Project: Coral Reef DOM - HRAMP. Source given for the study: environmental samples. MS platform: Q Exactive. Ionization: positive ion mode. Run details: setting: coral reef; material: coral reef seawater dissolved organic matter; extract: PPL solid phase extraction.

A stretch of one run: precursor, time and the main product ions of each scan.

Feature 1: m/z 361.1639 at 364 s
strong (>30%): 361.1631
medium (5-30%): 85.0649 119.0853 157.1013 171.1169 183.1170 255.1373 269.1534 297.1477 297.1846 315.1582 325.1432 343.1536 343.1913

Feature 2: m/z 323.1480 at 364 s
strong (>30%): 323.1465
medium (5-30%): 109.0647 157.1014 187.1117 217.1223 231.1380 245.1539 259.1321 259.1697 277.1435 287.1273 287.1635 305.1371 305.1738

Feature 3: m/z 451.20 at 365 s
strong (>30%): 95.0856 107.0856 109.0650 109.1011 119.0854 145.1013 173.0963 323.1639 341.1755 369.1687 387.1820 415.1688 433.1819 447.3437

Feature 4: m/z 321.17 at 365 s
strong (>30%): 303.1583 321.1679
medium (5-30%): 133.1014 159.1170 171.1170 201.1271 229.1225 243.1379 257.1536 261.1482 275.1276 275.1641 285.1480 303.1215

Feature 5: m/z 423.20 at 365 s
strong (>30%): 95.0856 107.0857 135.0803 157.1016 161.0959 281.1533 341.1749 359.1490 359.1859 369.1698 387.1840 405.1516 405.1959 423.1982

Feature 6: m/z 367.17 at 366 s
strong (>30%): 285.1479 303.1584 331.1537 349.1650 367.1710
medium (5-30%): 107.0856 119.0855 157.1012 159.1169 187.1115 229.1221 243.1381 257.1534 313.1422

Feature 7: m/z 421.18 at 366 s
strong (>30%): 421.1829
medium (5-30%): 105.0695 159.1165 171.1165 297.1479 339.1589 357.1697 359.1838 367.1537 375.1803 385.1613 385.2025 403.1721 403.2141

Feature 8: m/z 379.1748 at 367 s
strong (>30%): 361.1654 379.1737
medium (5-30%): 145.1011 157.1013 191.1050 241.1222 269.1540 273.1490 287.1643 297.1488 301.1439 315.1595 333.1706 343.1547

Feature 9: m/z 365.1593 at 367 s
strong (>30%): 301.1426 347.1477 347.1854 365.1563
medium (5-30%): 171.1167 255.1376 273.1481 283.1319 287.1269 301.1786 303.1573 319.1534 329.1375 329.1740

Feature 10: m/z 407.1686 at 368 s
strong (>30%): 407.1664
medium (5-30%): 173.0957 216.1754 217.1780 297.1471 325.1428 325.1803 343.1538 343.1909 361.1649 371.1459 371.1872 389.1501 389.2029

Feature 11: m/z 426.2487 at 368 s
strong (>30%): 96.0808 408.2384 426.2525
medium (5-30%): 79.0544 94.0652 95.0491 97.0648 114.0912 184.0968 231.1378 249.1485 277.1423 373.1657 391.1760

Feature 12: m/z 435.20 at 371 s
strong (>30%): 351.1453 417.1927
medium (5-30%): 93.0697 105.0697 107.0855 119.0856 157.1013 159.1163 325.1792 353.1745 371.1882 389.1575 399.1810 417.1485

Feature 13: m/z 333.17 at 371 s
strong (>30%): 81.0700 95.0855 97.1012 109.1012 119.0855 189.1636 315.1582 333.1679
medium (5-30%): 83.0856 93.0699 105.0698 107.0854 269.1530 287.1636

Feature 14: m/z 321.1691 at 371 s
strong (>30%): 87.0441 321.1678
medium (5-30%): 119.0853 145.1011 159.1169 171.1168 215.1439 229.1225 243.1380 257.1538 275.1624 285.1479 303.1212 303.1581

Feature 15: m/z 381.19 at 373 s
strong (>30%): 381.1880
medium (5-30%): 107.0856 119.0854 257.1527 271.1325 289.1430 299.1633 317.1375 317.1745 327.1587 345.1697 363.1416 363.1790
weak (<5%): 243.1381

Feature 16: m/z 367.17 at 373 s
strong (>30%): 117.0910 243.1379 257.1533 285.1480 303.1580 331.1537 349.1644 367.1717
medium (5-30%): 107.0855 119.0854 159.1167 171.1166 229.1228 349.2009

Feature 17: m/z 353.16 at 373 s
strong (>30%): 159.1172 229.1226 230.1405 243.1377 261.1483 271.1321 289.1433 307.1530 317.1373 317.1743 335.1482 335.1846 353.1568
medium (5-30%): 275.1269

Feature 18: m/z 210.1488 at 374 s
strong (>30%): 150.0914 192.1382 210.1489
medium (5-30%): 136.0756 154.0862 182.1538
weak (<5%): 140.0705 149.0835 164.1054 164.1435

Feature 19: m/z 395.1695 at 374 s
strong (>30%): 285.1480 313.1423 331.1536 359.1465 377.1556 377.2026 395.1646
medium (5-30%): 95.0854 107.0854 171.1175 271.1325 313.1786 349.1655 359.1846

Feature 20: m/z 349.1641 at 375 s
strong (>30%): 331.1530 349.1625
medium (5-30%): 93.0698 119.0855 157.1015 171.1167 183.1169 243.1373 257.1536 285.1480 303.1584 313.1419 313.1786 331.1905

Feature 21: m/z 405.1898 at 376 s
strong (>30%): 369.1693 387.1792 405.1871
medium (5-30%): 107.0855 109.0648 119.0856 133.1012 157.1013 323.1634 341.1746 359.1862 373.1255 387.1402 387.2229

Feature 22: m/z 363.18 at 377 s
strong (>30%): 345.1695 363.1784
medium (5-30%): 81.0701 87.0441 155.0703 157.1014 173.0807 257.1532 271.1687 281.1532 299.1633 317.1743 327.1586 345.1313

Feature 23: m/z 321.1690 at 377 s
strong (>30%): 303.1580 321.1675
medium (5-30%): 95.0855 107.0855 123.0804 145.1012 177.1271 183.1013 187.1117 243.1378 257.1529 275.1635 285.1477 303.1214

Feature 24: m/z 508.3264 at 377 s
strong (>30%): 110.0964 490.3160 508.3268
medium (5-30%): 434.3261 472.3054
weak (<5%): 91.0542 93.0698 416.3152 454.2960

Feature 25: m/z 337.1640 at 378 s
strong (>30%): 273.1480 319.1531 337.1623
medium (5-30%): 123.0803 133.1013 157.1012 159.1168 231.1381 245.1531 255.1377 291.1585 301.1425 301.1791 319.1901

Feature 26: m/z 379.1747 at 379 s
strong (>30%): 315.1577 361.1636 379.1724
medium (5-30%): 171.1164 255.1373 269.1531 273.1484 287.1643 297.1477 301.1424 317.1737 333.1698 343.1539 361.2025

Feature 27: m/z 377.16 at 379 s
strong (>30%): 377.1564
medium (5-30%): 95.0855 107.0855 119.0856 123.0806 267.1387 285.1480 295.1686 313.1422 313.1791 331.1532 341.1747 359.1478 359.1857

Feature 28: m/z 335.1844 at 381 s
strong (>30%): 335.1835
medium (5-30%): 107.0855 171.1168 173.1327 229.1229 243.1375 247.1313 271.1325 271.1690 289.1431 289.1791 299.1631 317.1373 317.1744

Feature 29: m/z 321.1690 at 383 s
strong (>30%): 303.1583 321.1677
medium (5-30%): 107.0855 119.0854 157.1012 159.1172 171.1167 215.1432 243.1376 257.1534 261.1483 275.1638 285.1482 303.1219

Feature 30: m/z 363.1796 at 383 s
strong (>30%): 363.1785
medium (5-30%): 81.0701 107.0855 157.1017 171.1171 239.1438 257.1530 271.1691 281.1528 299.1635 317.1741 327.1584 345.1317 345.1694

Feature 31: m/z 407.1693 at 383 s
strong (>30%): 407.1654
medium (5-30%): 107.0857 119.0856 145.1017 157.1014 325.1465 325.1763 343.1539 343.1908 361.1645 371.1530 371.1858 389.1521 389.2007

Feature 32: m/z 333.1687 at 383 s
strong (>30%): 333.1677
medium (5-30%): 81.0700 107.0855 133.1010 145.1012 157.1015 199.1120 269.1528 273.1480 287.1635 297.1474 315.1186 315.1581 315.1948

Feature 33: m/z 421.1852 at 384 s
strong (>30%): 421.1830
medium (5-30%): 107.0855 119.0858 123.0805 133.1010 135.0807 157.1011 311.1635 339.1589 357.1708 375.1802 385.1591 403.1688 403.2234

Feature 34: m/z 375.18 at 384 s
strong (>30%): 375.1784
medium (5-30%): 93.0700 107.0856 109.0646 133.1008 145.1016 171.1168 269.1525 283.1685 311.1630 339.1585 357.1309 357.1689 357.2061

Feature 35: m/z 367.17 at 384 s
strong (>30%): 285.1480 303.1584 331.1530 349.1639 367.1719
medium (5-30%): 145.1012 149.0958 159.1169 229.1225 257.1533 305.1722 321.1692 331.1900 349.2015

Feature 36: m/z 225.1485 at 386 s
strong (>30%): 109.0648
medium (5-30%): 97.0648 123.0805 125.0598 151.0754 163.1118 189.1274 207.1381 225.1485
weak (<5%): 107.0856 119.0855 121.1012 147.1167 149.0963

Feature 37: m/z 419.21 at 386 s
strong (>30%): 419.2070
medium (5-30%): 95.0491 119.0855 123.0807 133.1012 135.0803 145.1013 173.0964 337.1808 355.1904 375.1783 383.1857 401.1487 401.2011

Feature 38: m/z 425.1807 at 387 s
strong (>30%): 93.0699 107.0854 109.0646 119.0856 133.1013 135.0803 157.1010 161.0962 175.1121 203.1065 221.1170 361.1617 389.1533 407.2147

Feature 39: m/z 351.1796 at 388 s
strong (>30%): 351.1780
medium (5-30%): 107.0853 145.1014 157.1015 159.1173 171.1168 259.1689 269.1529 273.1479 287.1636 297.1475 305.1734 315.1583 333.1691

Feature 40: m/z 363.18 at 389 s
strong (>30%): 345.1692 363.1786
medium (5-30%): 145.1012 171.1176 211.1487 253.1587 257.1533 271.1686 281.1532 285.1478 299.1633 317.1746 327.1587 345.1318

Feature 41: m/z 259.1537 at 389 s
strong (>30%): 97.1012 125.0960 189.1121 203.1275 259.1515
medium (5-30%): 79.0544 81.0701 83.0857 93.0696 107.0855 135.0805 153.0909 157.1013 171.1014

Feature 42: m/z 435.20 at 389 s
strong (>30%): 435.1996
medium (5-30%): 93.0699 105.0697 107.0854 109.0648 119.0855 121.1011 123.0803 159.1170 297.1478 353.1752 371.1862 399.1769 417.1868

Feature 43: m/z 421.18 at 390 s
strong (>30%): 421.1823
medium (5-30%): 83.0493 95.0855 107.0858 119.0855 133.1009 159.1169 311.1629 339.1584 357.1680 385.1589 389.1581 403.1675 403.2215

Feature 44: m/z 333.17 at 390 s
strong (>30%): 333.1677
medium (5-30%): 97.0649 107.0856 109.0647 119.0853 145.1014 157.1013 171.1172 269.1532 273.1480 287.1638 297.1480 315.1581 315.1956

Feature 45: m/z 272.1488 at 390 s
strong (>30%): 95.0856 109.0648 123.0805 151.0754 169.0860 255.1224
medium (5-30%): 81.0699 85.0287 85.0650 99.0441 101.0232 105.0700 133.0648 237.1123

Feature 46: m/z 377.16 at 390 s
strong (>30%): 377.1562
medium (5-30%): 107.0857 133.1010 171.1173 187.1116 295.1680 313.1424 313.1792 331.1527 331.1907 341.1377 341.1744 359.1478 359.1855

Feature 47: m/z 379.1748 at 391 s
strong (>30%): 361.1635 379.1722
medium (5-30%): 107.0855 109.0647 173.0958 255.1391 269.1536 287.1632 297.1471 315.1595 333.1694 343.1534 343.1908 361.2028

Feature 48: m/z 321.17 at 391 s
strong (>30%): 275.1635 303.1584 321.1677
medium (5-30%): 117.1022 145.1011 157.1016 159.1172 171.1171 215.1437 243.1383 257.1532 261.1477 285.1482 285.1840

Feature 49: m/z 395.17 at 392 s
strong (>30%): 93.0697 107.0858 133.1010 257.1534 285.1476 313.1427 313.1787 331.1536 331.1902 335.1831 359.1477 359.1857 377.1549 377.1994

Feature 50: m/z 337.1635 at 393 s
strong (>30%): 319.1532 337.1621
medium (5-30%): 95.0854 133.1013 145.1011 231.1378 245.1534 255.1371 259.1324 273.1481 291.1585 301.1425 301.1787 319.1896

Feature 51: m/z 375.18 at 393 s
strong (>30%): 375.1783
medium (5-30%): 95.0855 107.0854 119.0856 170.1544 195.1169 283.1682 311.1636 311.1996 315.1582 329.1741 339.1966 357.1689 357.2066

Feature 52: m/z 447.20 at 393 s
strong (>30%): 447.1991
medium (5-30%): 95.0855 105.0700 107.0855 119.0856 121.1009 123.0803 133.1012 135.0803 145.1013 147.0800 157.1014 323.1631 429.1875

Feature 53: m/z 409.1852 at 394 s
strong (>30%): 345.1690 391.1716 409.1819
medium (5-30%): 105.0698 107.0855 119.0856 133.1009 161.0963 187.1118 271.1687 299.1630 327.1582 373.1608 377.1574

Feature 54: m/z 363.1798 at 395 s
strong (>30%): 345.1692 363.1782
medium (5-30%): 119.0853 173.0961 243.1387 253.1586 257.1530 271.1687 281.1536 285.1476 299.1634 303.1579 317.1741 327.1583

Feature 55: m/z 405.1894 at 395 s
strong (>30%): 405.1894
medium (5-30%): 107.0852 119.0855 133.1010 145.1011 157.1017 173.0963 313.1789 323.1638 341.1747 343.1888 359.1860 369.1685 387.1788

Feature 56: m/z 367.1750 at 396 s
strong (>30%): 243.1376 257.1535 285.1478 303.1583 321.1701 331.1537 349.1639 367.1715
medium (5-30%): 95.0857 107.0856 157.1010 215.1441 261.1477 349.2013

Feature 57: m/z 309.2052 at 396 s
strong (>30%): 111.0804 137.0962 155.1066 291.1948 309.2054
medium (5-30%): 93.0699 95.0856 97.0649 113.0961 119.0855 139.0755 215.1430 273.1845 291.1587

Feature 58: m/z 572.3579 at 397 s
strong (>30%): 572.3606
medium (5-30%): 81.0699 93.0699 95.0857 105.0697 107.0855 110.0600 119.0855 128.0706 133.0647 133.1012 159.1169 536.3367 554.3477

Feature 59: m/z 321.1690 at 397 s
strong (>30%): 303.1582 321.1677
medium (5-30%): 93.0698 107.0857 133.1009 145.1008 157.1017 159.1169 229.1223 243.1375 257.1534 275.1637 285.1478 303.1946

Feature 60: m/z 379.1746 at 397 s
strong (>30%): 361.1631 379.1721
medium (5-30%): 105.0699 107.0855 269.1528 287.1637 297.1480 301.1426 315.1584 333.1689 343.1539 343.1905 347.1465 361.2020

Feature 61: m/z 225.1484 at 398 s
strong (>30%): 121.1011 207.1380
medium (5-30%): 149.0960 161.1326 179.1430 225.1482
weak (<5%): 95.0854 105.0699 107.0855 119.0855 123.0804

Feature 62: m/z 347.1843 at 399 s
strong (>30%): 347.1837
medium (5-30%): 101.0598 111.0440 129.0546 145.1010 147.0651 171.1170 201.1118 255.1367 283.1681 301.1425 301.1786 311.1630 329.1739

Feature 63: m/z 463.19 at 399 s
strong (>30%): 95.0854 107.0855 119.0855 123.0802 131.0857 133.1011 145.1011 147.1169 161.0961 187.1117 189.0905 445.1792 445.2325 447.3482

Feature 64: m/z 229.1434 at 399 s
strong (>30%): 109.1012 173.1173 229.1433
medium (5-30%): 81.0700 95.0855 103.0390 119.0855 137.0961 155.1066
weak (<5%): 83.0856 91.0542 93.0699 111.0804

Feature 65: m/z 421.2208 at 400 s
strong (>30%): 95.0855 105.0699 133.1012 135.0802 173.0959 283.1675 309.1309 311.1633 339.1584 357.1691 385.1627 385.2026 403.1692 403.2469

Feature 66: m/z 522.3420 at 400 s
strong (>30%): 110.0965 504.3323 522.3428
medium (5-30%): 448.3425 486.3222
weak (<5%): 81.0701 93.0699 109.0646 430.3321

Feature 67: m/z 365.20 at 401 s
strong (>30%): 107.0856 121.1012 133.1010 171.1168 255.1382 273.1480 283.1690 301.1429 301.1794 319.1531 329.1376 329.1751 347.1482 347.1856

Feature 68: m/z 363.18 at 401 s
strong (>30%): 363.1783
medium (5-30%): 81.0701 107.0857 119.0854 157.1010 171.1170 239.1424 243.1376 271.1683 299.1633 317.1368 317.1745 327.1590 345.1688

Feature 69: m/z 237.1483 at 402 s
strong (>30%): 237.1485
medium (5-30%): 159.1169 163.0755 177.1275 181.0860 219.1381
weak (<5%): 93.0701 107.0856 109.0648 121.0649 133.1012 135.0805 137.0597 173.1327

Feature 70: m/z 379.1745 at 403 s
strong (>30%): 379.1727
medium (5-30%): 145.1016 159.1170 255.1379 269.1535 273.1479 297.1477 301.1424 315.1582 333.1697 343.1535 343.1911 361.1635 361.2018

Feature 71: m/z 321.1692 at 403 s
strong (>30%): 303.1577 321.1676
medium (5-30%): 107.0856 119.0856 121.1010 157.1009 159.1170 173.0968 201.1279 229.1582 257.1533 275.1635 285.1480 303.1946

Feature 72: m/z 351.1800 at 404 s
strong (>30%): 333.1693 351.1783
medium (5-30%): 107.0855 133.1011 159.1169 171.1171 231.1384 245.1533 269.1531 273.1483 287.1636 305.1742 315.1582 333.2057

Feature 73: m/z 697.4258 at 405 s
strong (>30%): 550.3570 697.4272
medium (5-30%): 366.2366 433.3150 479.3201 504.3507
weak (<5%): 157.1017 245.1541 320.2307

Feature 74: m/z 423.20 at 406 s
strong (>30%): 95.0855 107.0858 119.0856 121.1011 135.0803 145.1014 187.1120 285.1486 313.1791 341.1758 345.1699 359.1855 387.1795 405.1900

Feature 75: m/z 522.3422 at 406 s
strong (>30%): 110.0965 504.3318 522.3438
medium (5-30%): 109.0648 448.3394 486.3196
weak (<5%): 93.0699 105.0701 107.0856 112.0758 161.0961 430.3345 469.2261 487.1917

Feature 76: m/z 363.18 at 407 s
strong (>30%): 363.1783
medium (5-30%): 107.0855 157.1011 171.1166 211.1493 257.1540 271.1688 281.1536 285.1480 299.1637 303.1578 317.1746 327.1588 345.1688

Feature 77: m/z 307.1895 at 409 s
strong (>30%): 151.0754 271.1691 289.1792 307.1892
medium (5-30%): 119.0857 145.1012 159.1168 185.1324 187.1120 187.1483 189.1274 207.1373 243.1381 289.1426

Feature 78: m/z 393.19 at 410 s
strong (>30%): 79.0545 81.0701 91.0543 93.0700 105.0700 117.0700 119.0855 131.0856 375.1802
medium (5-30%): 107.0855 121.1011 145.1014 329.1754 357.1687

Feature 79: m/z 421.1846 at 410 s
strong (>30%): 421.1816
medium (5-30%): 95.0492 107.0856 109.0648 133.1012 145.1010 157.1013 215.1062 311.1633 357.1690 375.1814 385.1634 385.2021 403.1687

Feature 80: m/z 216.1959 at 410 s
strong (>30%): 83.0857 97.1012 163.1482 181.1587
medium (5-30%): 81.0701 93.0699 95.0856 97.0649 107.0855 111.0804 121.1012 125.0961 198.1852 216.1959

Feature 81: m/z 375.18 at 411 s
strong (>30%): 375.1780
medium (5-30%): 93.0700 95.0856 107.0856 283.1695 297.1479 311.1634 313.1775 329.1737 339.1588 343.1530 357.1310 357.1689 357.2067

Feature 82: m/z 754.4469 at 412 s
strong (>30%): 754.4484
medium (5-30%): 377.2536 423.2592 490.3384 536.3429 561.3715 607.3786
weak (<5%): 264.1680 310.1720 377.2956 517.3461 518.3298

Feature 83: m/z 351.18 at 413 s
strong (>30%): 287.1633 333.1691 351.1779
medium (5-30%): 93.0699 107.0853 133.1012 159.1169 203.1058 241.1586 269.1527 273.1479 305.1731 315.1581 315.1956

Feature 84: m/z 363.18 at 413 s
strong (>30%): 345.1690 363.1778
medium (5-30%): 93.0700 107.0857 119.0857 239.1441 253.1579 257.1536 271.1693 281.1530 285.1480 299.1639 317.1744 327.1581

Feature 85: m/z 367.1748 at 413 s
strong (>30%): 81.0700 93.0698 107.0854 119.0856 121.1009 133.1009 229.1228 257.1523 303.1581 321.1690 331.1558 331.1873 349.1647 367.1707

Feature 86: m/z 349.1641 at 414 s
strong (>30%): 331.1533 349.1623
medium (5-30%): 107.0854 119.0855 157.1010 171.1172 243.1372 257.1536 285.1480 285.1840 303.1585 313.1426 313.1796 331.1900

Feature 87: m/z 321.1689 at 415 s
strong (>30%): 303.1580 321.1682
medium (5-30%): 123.0806 133.1015 137.0961 157.1012 201.1279 215.1428 243.1376 257.1534 261.1480 275.1639 285.1483 303.1946

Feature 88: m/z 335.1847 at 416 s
strong (>30%): 317.1742 335.1834
medium (5-30%): 107.0855 109.1011 145.1012 157.1011 159.1171 171.1167 243.1379 271.1689 289.1423 289.1789 299.1632 317.1368

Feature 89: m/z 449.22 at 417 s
strong (>30%): 449.2172
medium (5-30%): 81.0701 93.0701 107.0855 109.1014 123.0804 133.1012 157.1011 159.1172 191.1069 224.1645 413.1935 431.2055 447.3461

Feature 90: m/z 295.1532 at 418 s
strong (>30%): 121.1012 161.1328 189.1274 191.1064 213.1282 231.1379 249.1483 259.1326 277.1432 295.1518
medium (5-30%): 97.0284 111.0440 145.1009 173.0962

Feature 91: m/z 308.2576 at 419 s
strong (>30%): 104.0706 116.0706 170.1176 172.1332 238.1801 240.1957 308.2577
medium (5-30%): 86.0601 87.0441 98.0600 102.0549 182.1540 184.1332
weak (<5%): 84.0809
